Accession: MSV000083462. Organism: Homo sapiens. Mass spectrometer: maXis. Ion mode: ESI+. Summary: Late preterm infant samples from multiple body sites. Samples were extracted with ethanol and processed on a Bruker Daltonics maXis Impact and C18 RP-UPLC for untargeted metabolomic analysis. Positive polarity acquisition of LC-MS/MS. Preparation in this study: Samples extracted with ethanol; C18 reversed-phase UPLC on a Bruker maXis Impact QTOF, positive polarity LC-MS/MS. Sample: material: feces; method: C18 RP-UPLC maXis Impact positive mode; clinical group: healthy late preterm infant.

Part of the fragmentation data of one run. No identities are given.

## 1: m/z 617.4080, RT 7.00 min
# m/z,int (%)
89.0624,44.1
102.0702,18.6
121.0674,42.0
124.0838,17.8
133.0888,76.4
144.0796,12.3
147.0836,15.8
165.0944,18.3
177.1158,37.0
247.2112,51.1
291.2375,29.5
407.2124,12.6
451.2398,13.8
477.9991,12.8
540.0176,35.1
614.3759,100.0
614.8766,62.9
615.3775,29.6

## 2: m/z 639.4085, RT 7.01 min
# m/z,int (%)
89.0623,56.2
102.0706,17.2
121.0672,39.1
124.0836,18.4
133.0885,83.5
144.0805,15.7
147.0828,18.4
165.0941,19.4
166.0939,17.5
177.1156,41.3
247.2100,56.8
291.2382,33.0
407.2122,15.8
451.2390,16.2
495.2652,12.6
636.3893,100.0
636.8904,73.4
637.3929,38.8

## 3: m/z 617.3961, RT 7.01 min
# m/z,int (%)
89.0621,43.6
102.0705,16.5
121.0675,42.6
124.0839,20.7
133.0889,77.1
147.0838,17.9
165.0943,20.9
177.1160,33.6
247.2104,49.8
291.2373,29.3
407.2117,15.0
451.2402,16.3
478.0000,15.9
540.0173,43.0
558.0273,14.7
614.3748,100.0
614.8758,70.6
615.3773,29.8

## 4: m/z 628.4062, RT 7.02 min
# m/z,int (%)
89.0625,74.9
121.0670,32.8
133.0886,100.0
144.0800,36.0
147.0831,23.6
149.0982,16.2
165.0945,22.4
166.0945,21.3
177.1154,51.3
247.2106,65.8
248.2142,16.8
291.2374,53.9
363.1854,17.3
407.2115,48.7
451.2391,43.2
495.2651,31.2
603.3535,16.5
625.3777,19.5

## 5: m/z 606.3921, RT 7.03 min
# m/z,int (%)
85.1035,14.0
87.0466,16.5
89.0624,71.0
121.0673,38.3
133.0885,100.0
144.0804,24.6
147.0833,22.0
149.0990,16.1
165.0941,22.1
166.0939,20.3
177.1156,45.1
247.2106,80.4
248.2142,15.8
291.2383,41.7
363.1866,17.9
407.2118,42.8
451.2390,46.7
495.2680,30.9

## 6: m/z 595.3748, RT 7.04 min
# m/z,int (%)
89.0622,7.1
102.0704,1.7
121.0672,6.4
124.0832,2.0
133.0890,9.9
144.0805,2.5
147.0831,2.3
165.0946,2.9
166.0946,1.7
177.1152,4.9
247.2096,6.5
291.2372,3.0
407.2114,2.0
451.2397,2.8
592.3609,14.6
592.8624,9.0
593.3640,5.9
595.3698,100.0

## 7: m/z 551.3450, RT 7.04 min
# m/z,int (%)
85.1041,1.8
89.0622,6.0
102.0706,1.9
121.0670,8.1
133.0889,9.8
147.0836,2.9
165.0936,3.1
177.1151,4.3
247.2102,6.6
291.2366,3.3
407.2123,2.0
451.2393,2.6
495.2692,2.0
548.3317,15.4
548.8344,11.0
549.3359,8.1
549.6624,1.9
551.3426,100.0

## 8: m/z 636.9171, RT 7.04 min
# m/z,int (%)
89.0623,59.7
102.0699,14.9
121.0673,45.2
124.0829,16.7
133.0885,100.0
144.0803,26.6
147.0836,19.8
149.0981,17.3
165.0941,26.1
166.0949,24.3
177.1155,49.5
247.2096,61.0
291.2367,50.0
337.1112,14.3
407.2124,21.2
451.2387,23.1
495.2680,17.6
633.4345,14.9

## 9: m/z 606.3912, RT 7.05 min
# m/z,int (%)
87.0469,18.5
89.0621,73.9
121.0673,39.1
133.0882,100.0
144.0800,24.1
147.0827,29.1
149.1000,23.8
165.0943,28.5
166.0946,24.2
177.1161,58.8
247.2099,63.7
291.2361,44.8
363.1859,19.5
365.1417,27.4
407.2114,45.5
451.2374,54.9
495.2684,34.1
603.3639,32.1

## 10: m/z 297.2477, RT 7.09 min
# m/z,int (%)
67.0573,5.3
79.0574,6.2
81.0723,22.6
93.0720,10.6
95.0881,27.5
107.0878,11.1
109.1034,18.5
121.1036,7.8
123.1196,5.4
135.1192,10.6
153.1297,11.7
158.1932,17.0
169.1257,12.0
169.1618,31.6
183.1411,100.0
184.1426,9.5
186.2255,13.6
251.2408,11.4

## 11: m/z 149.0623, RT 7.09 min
# m/z,int (%)
77.0409,18.1
95.0522,31.8
105.0360,100.0
106.0395,12.3
149.0615,16.5

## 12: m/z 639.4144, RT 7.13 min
# m/z,int (%)
85.1044,0.7
89.0614,2.2
121.0679,1.1
133.0886,2.8
144.0799,0.9
165.0933,0.8
166.0944,1.0
177.1156,2.1
184.0767,1.1
247.2111,1.3
291.2379,1.0
407.2106,0.5
451.2389,0.8
636.3866,2.0
636.4524,0.7
636.8926,1.7
637.4014,1.5
639.4176,100.0

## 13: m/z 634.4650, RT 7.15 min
# m/z,int (%)
89.0620,44.1
121.0672,23.2
133.0888,100.0
134.0916,9.2
144.0801,12.3
147.0836,13.4
165.0942,23.0
166.0936,14.2
177.1156,36.0
221.1427,10.3
247.2104,64.6
248.2141,12.9
291.2379,68.5
292.2427,11.2
337.1119,58.6
407.2160,8.9
617.4436,22.6
631.4333,9.8

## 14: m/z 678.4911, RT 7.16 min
# m/z,int (%)
89.0633,19.3
121.0667,10.6
133.0880,43.5
144.0807,7.3
147.0822,7.5
149.0991,7.9
165.0946,9.2
166.0956,6.8
177.1157,29.6
184.0763,9.0
247.2113,30.5
261.2240,9.9
291.2380,30.9
337.1125,56.2
338.1137,7.2
365.1440,100.0
366.1477,19.5
661.4651,11.8

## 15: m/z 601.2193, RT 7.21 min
# m/z,int (%)
89.0629,4.3
121.0674,1.6
133.0894,5.2
163.0796,1.5
166.0937,1.4
177.1170,2.8
233.0841,18.4
234.0865,2.5
261.1154,2.2
261.2260,2.2
283.2694,1.5
365.1438,2.0
381.1037,20.2
382.1068,4.6
479.1789,11.0
480.1846,2.6
599.3739,2.7
601.2202,100.0

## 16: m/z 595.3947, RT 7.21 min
# m/z,int (%)
85.1045,1.9
89.0619,6.6
105.0362,3.2
121.0675,1.7
133.0897,10.5
149.0630,11.4
163.0788,11.7
164.0826,1.4
177.1155,5.2
193.0905,1.6
291.2375,1.2
407.2133,1.2
547.3630,1.3
592.3674,2.1
592.4155,3.0
592.8671,1.6
593.3817,4.6
595.3955,100.0

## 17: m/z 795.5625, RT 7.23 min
# m/z,int (%)
89.0621,0.7
133.0886,1.7
177.1162,0.7
793.5461,3.2
793.9998,0.9
795.5624,100.0

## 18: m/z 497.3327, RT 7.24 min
# m/z,int (%)
85.1036,2.8
87.0467,1.7
89.0630,9.0
133.0889,10.7
144.0802,1.8
177.1149,5.0
221.1412,2.0
241.2198,1.7
251.0862,1.6
277.1040,1.9
415.1938,6.6
433.2044,4.4
451.2300,1.9
494.3235,17.6
494.8234,14.7
495.3299,5.3
495.8231,2.2
497.3312,100.0

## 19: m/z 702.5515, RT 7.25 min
# m/z,int (%)
85.1037,11.1
89.0619,52.2
113.1349,7.8
117.0937,8.1
127.1507,5.6
133.0884,100.0
134.0914,9.5
177.1154,51.6
183.2137,5.7
221.1429,15.5
271.2680,6.7
315.2937,7.7
365.1428,5.6
503.3171,9.7
685.5217,27.4
686.5268,9.0
699.4328,5.7
702.5497,45.0

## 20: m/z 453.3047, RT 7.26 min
# m/z,int (%)
73.0313,2.5
85.1033,4.1
89.0616,13.5
102.0695,2.6
133.0878,11.7
177.1140,4.4
218.1036,2.3
233.0687,2.9
251.0596,3.6
251.0840,3.0
277.0980,4.5
289.1673,2.3
428.2804,3.1
450.2932,30.6
450.7947,19.5
451.2583,3.5
451.2971,10.0
453.3030,100.0

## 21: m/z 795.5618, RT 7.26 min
# m/z,int (%)
89.0631,0.5
133.0887,0.8
792.6101,0.5
793.4891,0.5
793.5446,1.3
795.5619,100.0

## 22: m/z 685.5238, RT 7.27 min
# m/z,int (%)
85.1034,14.9
87.0474,7.9
89.0625,55.8
97.1021,4.9
113.1353,6.2
117.0956,7.7
131.0726,4.9
133.0884,88.5
134.0905,9.0
177.1160,51.7
183.2145,5.4
221.1443,13.7
315.2990,5.6
385.1871,5.4
503.3183,6.5
682.4313,6.9
683.4457,100.0
683.9250,15.6

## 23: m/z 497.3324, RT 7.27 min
# m/z,int (%)
85.1035,2.1
87.0476,1.5
89.0622,4.8
102.0709,1.5
133.0890,8.9
177.1165,2.5
221.1427,1.5
241.2231,2.7
251.0859,1.5
415.1891,5.4
433.2014,5.5
451.2257,1.4
472.3062,1.8
494.3215,14.5
494.8252,14.6
495.3254,5.9
495.8271,1.4
497.3306,100.0

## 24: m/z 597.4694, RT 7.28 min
# m/z,int (%)
71.0883,9.3
85.1043,18.4
89.0619,54.5
99.1194,4.9
117.0924,4.7
133.0882,87.7
134.0918,8.9
149.0622,11.5
163.0791,8.6
177.1152,44.7
221.1434,8.4
233.0836,15.2
333.1941,5.2
381.1035,17.9
428.2792,7.2
479.1825,7.9
595.3895,100.0
595.8711,9.7

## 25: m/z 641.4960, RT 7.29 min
# m/z,int (%)
71.0883,6.0
85.1035,13.3
87.0462,5.0
89.0619,61.6
111.1192,6.7
113.1338,4.9
117.0932,5.3
127.1510,9.2
131.0730,5.3
133.0885,100.0
134.0903,7.9
177.1157,50.5
183.2147,6.0
221.1434,11.7
638.3967,4.6
639.4176,65.8
639.8964,9.5
641.4877,4.6

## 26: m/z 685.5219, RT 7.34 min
# m/z,int (%)
85.1036,11.7
87.0466,5.9
89.0624,50.3
113.1342,7.8
117.0933,8.2
127.1517,6.1
133.0884,100.0
134.0914,7.9
175.0995,4.5
177.1151,42.4
183.2140,12.5
221.1410,8.6
271.2658,6.2
315.2931,5.5
384.2538,4.1
682.4227,5.1
683.4421,14.1
685.5265,3.9

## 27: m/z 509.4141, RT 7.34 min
# m/z,int (%)
71.0885,10.9
85.1032,26.1
89.0620,81.8
113.1348,6.4
117.0934,6.0
127.1490,5.6
133.0882,100.0
134.0910,6.9
177.1157,43.3
178.1199,5.3
221.1405,5.5
289.1658,10.6
327.2078,14.8
333.1913,9.3
377.2187,5.7
419.2346,7.1
463.2553,5.7
507.3382,48.2

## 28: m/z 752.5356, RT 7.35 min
# m/z,int (%)
751.5320,100.0
752.5356,38.4

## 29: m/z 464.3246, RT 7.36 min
# m/z,int (%)
71.0890,12.7
85.1020,21.8
89.0620,100.0
90.0658,5.5
133.0879,79.7
177.1150,40.5
195.1282,6.4
204.9923,6.4
221.1405,8.2
223.0051,5.4
283.1798,8.6
289.1653,13.0
333.1937,12.9
375.2096,7.8
377.2209,9.1
415.1892,13.3
433.2008,12.1
451.2123,5.2

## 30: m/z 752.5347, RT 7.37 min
# m/z,int (%)
751.5324,100.0
752.5358,37.7

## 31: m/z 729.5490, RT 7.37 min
# m/z,int (%)
85.1035,7.7
89.0622,55.1
113.1346,7.8
117.0923,9.0
127.1511,9.2
131.0723,7.1
133.0882,100.0
134.0924,7.0
175.0990,5.8
177.1149,47.7
183.2137,13.4
221.1416,10.7
227.2407,5.3
271.2665,6.8
315.2957,6.2
467.3829,14.8
468.3862,5.7
729.5512,6.2

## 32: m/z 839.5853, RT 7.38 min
# m/z,int (%)
89.0621,0.6
133.0885,1.4
177.1152,0.6
836.6379,0.6
837.5735,0.7
839.5865,100.0

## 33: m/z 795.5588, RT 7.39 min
# m/z,int (%)
133.0883,0.6
795.5596,100.0

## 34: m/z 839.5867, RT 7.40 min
# m/z,int (%)
89.0618,0.6
133.0878,1.0
835.6366,0.5
836.6397,0.8
837.5705,0.5
839.5864,100.0

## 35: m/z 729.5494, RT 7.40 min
# m/z,int (%)
71.0885,6.7
85.1038,9.8
87.0467,6.4
89.0622,56.0
113.1348,9.1
117.0935,8.9
127.1507,7.9
133.0883,100.0
134.0919,6.2
175.0985,4.4
177.1151,53.2
178.1178,5.1
183.2138,18.0
221.1416,11.1
227.2414,5.9
271.2679,6.9
315.2947,7.0
547.3424,4.2

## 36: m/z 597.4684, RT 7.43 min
# m/z,int (%)
71.0885,5.4
85.1040,14.2
87.0462,5.1
89.0624,63.5
99.1191,5.7
113.1343,5.7
117.0927,6.3
127.1504,7.2
131.0746,3.7
133.0882,100.0
134.0922,8.1
177.1150,41.4
183.2133,11.4
221.1421,5.0
340.2234,5.5
362.2400,5.3
371.2339,3.7
415.2634,5.8

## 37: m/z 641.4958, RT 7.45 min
# m/z,int (%)
71.0886,5.0
85.1034,12.4
87.0461,5.2
89.0620,60.1
113.1347,6.2
117.0935,7.0
127.1508,5.8
133.0881,100.0
134.0918,6.1
177.1149,43.8
178.1188,4.1
183.2137,14.2
221.1420,5.3
271.2687,5.1
325.2047,30.4
337.1108,17.1
340.2274,6.4
459.2897,4.2

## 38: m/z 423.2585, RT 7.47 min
# m/z,int (%)
134.9864,10.1
152.9974,43.0
162.9819,32.5
180.9927,100.0
181.9961,4.4
199.0033,15.5
237.0562,4.7

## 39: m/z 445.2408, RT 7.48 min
# m/z,int (%)
179.0713,4.0
259.0383,3.2
315.1022,4.5
389.1774,5.9
443.3430,100.0
445.2410,14.1

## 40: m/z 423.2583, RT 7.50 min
# m/z,int (%)
134.9866,11.9
152.9975,47.8
162.9819,35.6
180.9927,100.0
181.9961,4.2
199.0035,16.0
237.0562,4.2

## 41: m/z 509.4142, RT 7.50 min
# m/z,int (%)
71.0879,6.6
85.1038,19.5
89.0621,85.5
113.1352,5.8
117.0932,4.2
127.1505,5.3
133.0881,100.0
134.0921,7.1
177.1149,37.6
183.2145,12.1
221.1413,4.2
239.1516,4.3
274.1828,5.7
283.1807,7.2
296.1990,66.2
296.6994,19.1
297.2004,6.3
327.2056,8.2

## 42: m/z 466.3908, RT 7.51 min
# m/z,int (%)
71.0890,11.1
85.1035,22.5
89.0621,100.0
90.0653,6.4
133.0885,95.7
134.0925,6.6
152.9974,11.0
161.0677,8.4
162.9820,9.1
177.1160,27.0
180.9926,57.3
183.2120,5.4
195.1266,5.6
199.0031,9.5
237.0587,5.4
239.1529,7.4
252.1724,26.8
283.1794,12.0

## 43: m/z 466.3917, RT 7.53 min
# m/z,int (%)
71.0885,9.4
85.1041,26.4
89.0618,100.0
113.1352,5.3
133.0882,88.0
134.0923,8.4
152.9968,7.4
161.0679,7.7
162.9805,5.4
177.1152,31.3
180.9930,36.8
183.2137,5.5
195.1259,7.7
199.0021,9.2
237.0552,5.8
239.1534,7.4
252.1709,20.6
283.1777,11.3

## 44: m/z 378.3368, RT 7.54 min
# m/z,int (%)
71.0884,21.2
85.1035,32.4
86.1055,4.2
89.0620,100.0
90.0649,6.1
107.0723,7.3
111.1168,5.8
113.1351,4.3
133.0883,68.2
134.0921,6.8
145.1044,4.1
151.0991,12.2
159.1204,3.3
177.1148,12.4
183.2142,3.4
195.1255,42.3
196.1294,5.4

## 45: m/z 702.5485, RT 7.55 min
# m/z,int (%)
85.1033,7.2
87.0462,6.4
89.0618,49.3
117.0933,7.2
127.1510,7.1
131.0727,6.1
133.0882,100.0
134.0910,6.2
177.1151,53.9
183.2138,24.1
221.1413,12.4
227.2408,5.7
271.2672,10.4
315.2952,10.0
503.3129,9.9
685.5206,22.5
686.5261,8.6
702.5483,37.9

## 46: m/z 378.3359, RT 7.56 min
# m/z,int (%)
71.0879,16.1
85.1039,35.4
89.0617,100.0
90.0670,5.1
107.0716,9.8
133.0880,68.0
145.1043,4.2
151.0982,20.5
159.1178,4.7
177.1178,4.2
195.1246,27.3
196.1287,3.6

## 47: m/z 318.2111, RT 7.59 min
# m/z,int (%)
105.0355,15.4
106.0394,7.8
149.0619,37.2
150.0651,27.7
161.0689,12.8
163.0297,16.0
181.0421,10.8
183.0823,11.1
189.0420,7.0
205.0945,22.1
207.0573,31.8
225.0686,8.3
227.1109,15.7
233.0718,26.8
251.0836,35.8
277.1002,27.0
296.1963,15.0
318.2116,100.0

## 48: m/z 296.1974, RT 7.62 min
# m/z,int (%)
100.9941,9.1
119.0045,6.8
145.0191,14.0
161.0663,39.2
163.0310,22.0
181.0426,17.8
183.0822,49.3
189.0464,15.0
205.0937,26.1
207.0566,52.8
215.0244,6.3
225.0688,24.5
233.0732,44.9
251.0831,73.1
252.0896,7.7
274.1840,10.0
277.1009,47.1
296.1979,100.0

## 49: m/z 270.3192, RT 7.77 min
# m/z,int (%)
71.0864,4.8
85.1036,10.6
270.3196,100.0

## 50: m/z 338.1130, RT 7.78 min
# m/z,int (%)
98.9775,50.0
107.0892,20.1
116.9876,59.7
145.1031,25.6
158.9991,100.0
177.0083,63.7
338.1121,94.7

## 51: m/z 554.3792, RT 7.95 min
# m/z,int (%)
109.1012,2.3
117.0926,3.9
133.0883,4.3
177.1134,2.7
255.1627,1.6
313.2042,1.3
331.2129,1.6
389.2588,2.5
505.3389,1.5
551.3901,4.9
551.8769,2.1
552.3486,2.7
554.3803,100.0

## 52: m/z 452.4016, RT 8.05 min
# m/z,int (%)
89.0625,71.2
93.0726,26.7
95.0905,36.6
133.0887,53.1
175.1507,28.1
239.1552,56.8
421.3509,57.9
437.3472,100.0
439.3642,27.4
449.3070,72.3
450.3211,28.4

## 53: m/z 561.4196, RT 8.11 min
# m/z,int (%)
99.0822,4.2
108.0877,3.4
115.0749,3.6
117.0917,14.8
133.0857,3.2
175.1355,10.1
307.2752,4.5
558.4221,4.4
559.3880,100.0

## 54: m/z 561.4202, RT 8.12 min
# m/z,int (%)
87.0456,12.0
99.0796,4.8
108.0867,6.4
115.0764,6.3
117.0919,19.2
125.0005,4.3
175.1343,12.0
233.1765,7.4
307.2579,3.4
325.1987,5.7
559.3884,100.0

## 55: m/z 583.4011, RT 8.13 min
# m/z,int (%)
117.0935,2.3
127.1511,1.0
133.0872,2.6
175.1339,1.5
177.1139,1.1
186.1276,1.0
233.1795,1.1
267.1598,1.4
313.2048,1.5
371.2397,1.0
389.2569,1.0
432.2743,1.0
558.0198,1.5
567.4553,1.0
580.3872,2.4
580.8918,2.7
581.3787,2.2
583.4013,100.0

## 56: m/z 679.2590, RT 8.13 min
# m/z,int (%)
184.0774,4.3
337.1081,44.6
338.1104,8.6
365.1408,100.0
366.1436,21.3
367.1451,3.4
514.4171,7.2
677.4959,9.5

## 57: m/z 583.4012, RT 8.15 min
# m/z,int (%)
117.0939,0.9
175.1357,2.3
267.1585,1.3
268.1593,0.9
331.2121,0.9
389.2623,0.8
447.2955,2.3
505.3326,0.9
558.0248,2.3
563.3820,1.2
580.3849,2.2
580.8931,2.0
581.4036,2.5
583.4022,100.0

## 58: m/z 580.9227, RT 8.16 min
# m/z,int (%)
115.0758,30.2
117.0925,100.0
133.0851,27.8
169.0290,27.4
175.1356,96.2
223.1283,28.1
267.1636,31.6
313.2020,31.6
371.2477,30.9
389.2552,43.4
447.3035,55.2
448.3112,28.8
505.3362,42.4
563.3814,39.9
577.8889,40.6
578.3802,37.5
579.3439,42.7
579.3954,45.8

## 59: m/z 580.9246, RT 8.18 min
# m/z,int (%)
117.0929,89.6
133.0883,39.4
157.1028,39.0
175.1358,86.6
267.1610,64.1
313.2048,48.5
331.2146,40.7
337.1060,50.6
389.2567,57.1
447.3006,76.2
505.3423,41.6
558.0115,51.1
563.3841,51.5
577.3839,66.2
577.8927,38.1
578.3788,50.6
579.3454,80.1
579.3969,100.0

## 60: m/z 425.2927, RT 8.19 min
# m/z,int (%)
134.9858,7.0
152.9958,13.4
162.9798,10.5
180.9909,33.2
199.0032,7.4
425.2930,100.0

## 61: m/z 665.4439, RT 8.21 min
# m/z,int (%)
89.0589,3.2
165.0920,6.2
291.1956,2.7
325.1972,2.5
337.1130,5.4
365.1346,6.3
367.1195,6.1
383.2762,2.5
385.2305,3.0
445.3183,23.6
446.3128,3.3
525.2864,10.5
526.2822,3.1
662.4535,4.0
663.3996,20.7
663.4711,16.9
663.9068,10.9
665.4456,100.0

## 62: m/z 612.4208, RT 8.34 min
# m/z,int (%)
117.0927,3.2
125.0006,1.6
133.0876,3.3
175.1341,1.5
179.0683,1.7
180.9925,2.4
283.2657,2.4
315.1014,2.2
317.1740,1.6
371.2455,1.2
401.2778,1.3
417.2436,1.4
490.3488,1.3
608.8795,8.4
609.3777,8.8
609.8853,3.1
610.3535,2.3
612.4224,100.0

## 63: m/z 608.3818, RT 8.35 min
# m/z,int (%)
85.1032,4.8
117.0919,11.8
125.0014,6.2
175.1349,5.0
283.2677,13.0
284.2674,9.8
323.0905,9.2
339.2585,6.6
357.2687,6.1
367.1159,10.6
401.2895,11.2
411.1414,5.4
445.3208,11.2
455.1674,5.2
489.3465,5.4
533.3718,6.4
605.4177,7.7
608.3778,100.0

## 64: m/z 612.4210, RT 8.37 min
# m/z,int (%)
117.0942,2.9
133.0865,1.6
175.1349,1.5
209.0599,1.3
265.1213,1.1
267.1629,1.2
283.2676,4.4
284.2711,2.3
317.1753,1.5
417.2407,2.2
487.3356,1.1
608.8815,3.1
609.3438,4.9
609.3822,8.5
609.8876,1.8
610.3458,2.8
610.3875,1.4
612.4215,100.0

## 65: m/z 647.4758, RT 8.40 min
# m/z,int (%)
89.0620,3.4
125.0019,3.1
337.1077,92.7
338.1097,9.4
644.4026,5.9
645.4178,3.8
647.4780,100.0

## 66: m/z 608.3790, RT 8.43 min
# m/z,int (%)
89.0610,5.2
117.0929,6.5
125.0023,5.2
133.0897,5.3
283.2640,5.0
323.0896,5.7
367.1181,8.2
411.1433,5.7
411.3702,5.1
445.3208,7.6
447.3002,5.2
455.1695,7.0
489.3463,5.2
499.1978,5.8
533.3766,8.2
605.4507,11.7
606.4033,10.3
608.3774,100.0

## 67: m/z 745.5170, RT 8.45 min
# m/z,int (%)
89.0618,1.2
133.0851,1.7
141.1659,0.7
149.0629,0.9
184.0749,2.7
309.2832,3.4
310.2860,2.5
311.2871,1.9
731.5197,2.6
741.9736,0.8
742.4432,0.7
743.3912,1.3
743.4797,1.6
743.9321,1.0
745.5157,100.0

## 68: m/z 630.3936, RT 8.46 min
# m/z,int (%)
85.1024,5.4
89.0618,6.1
125.0013,6.0
169.0281,5.7
323.0893,4.9
411.1438,7.7
445.3180,9.1
455.1699,5.7
489.3520,6.8
533.3700,7.7
577.3989,6.6
587.2632,4.5
595.3312,4.6
603.4186,6.3
621.4258,7.2
627.4220,21.2
628.4178,10.0
630.3929,100.0

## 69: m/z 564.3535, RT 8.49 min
# m/z,int (%)
101.0621,4.7
125.0007,4.1
207.1369,4.0
323.0875,5.8
367.1186,6.6
401.2888,7.6
411.1444,5.8
445.3215,10.7
455.1695,6.5
489.3463,9.8
499.1998,11.8
533.3688,7.0
559.3837,4.8
561.3793,7.0
561.4264,7.5
561.8936,5.1
562.3773,13.7
564.3536,100.0

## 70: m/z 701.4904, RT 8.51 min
# m/z,int (%)
85.1037,2.3
87.0437,1.5
117.0938,2.0
124.9996,1.7
133.0886,2.1
175.1334,1.6
177.1125,1.4
184.0737,1.4
213.0567,1.4
309.2788,1.3
310.2862,1.5
311.2859,1.8
365.1345,2.6
659.2969,1.7
687.4920,4.3
698.4543,1.9
699.4782,3.2
701.4884,100.0

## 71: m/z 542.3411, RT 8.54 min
# m/z,int (%)
89.0618,7.8
125.0016,11.6
282.2823,8.3
309.2816,14.4
323.0912,8.7
337.1048,9.6
367.1166,13.9
401.2910,17.6
411.1392,12.3
445.3203,14.7
455.1706,13.0
489.3456,16.1
533.3739,17.5
534.3654,9.2
539.3605,7.9
539.3976,8.8
540.3661,12.3
542.3392,100.0

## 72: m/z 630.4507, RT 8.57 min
# m/z,int (%)
99.0821,22.9
115.0764,27.7
117.0911,100.0
125.0008,16.1
175.1342,62.1
186.1251,16.7
233.1776,30.5
255.1599,15.2
313.2035,19.7
371.2451,23.2
389.2538,39.2
429.2913,17.1
447.2986,23.1
505.3387,41.4
533.3739,15.3
563.3801,43.2
621.4209,31.7
627.4496,31.6

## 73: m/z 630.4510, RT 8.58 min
# m/z,int (%)
99.0820,18.9
115.0761,26.4
117.0918,100.0
157.1035,27.4
157.1224,20.1
175.1345,89.2
186.1238,19.0
233.1768,38.0
255.1582,18.9
313.2030,21.0
331.2134,33.7
389.2544,58.2
447.2995,56.2
505.3373,39.4
515.3593,17.2
563.3765,38.5
621.4322,23.9
627.4398,30.8

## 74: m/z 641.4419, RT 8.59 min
# m/z,int (%)
85.1043,1.0
89.0605,1.0
117.0933,1.9
133.0873,1.0
157.1047,1.5
169.0268,1.0
175.1324,1.5
233.1776,1.1
325.1992,3.0
337.1100,1.6
389.2525,2.1
447.2950,1.4
505.3400,1.3
621.4214,1.0
638.3783,1.0
638.4288,1.6
639.4413,1.7
641.4427,100.0
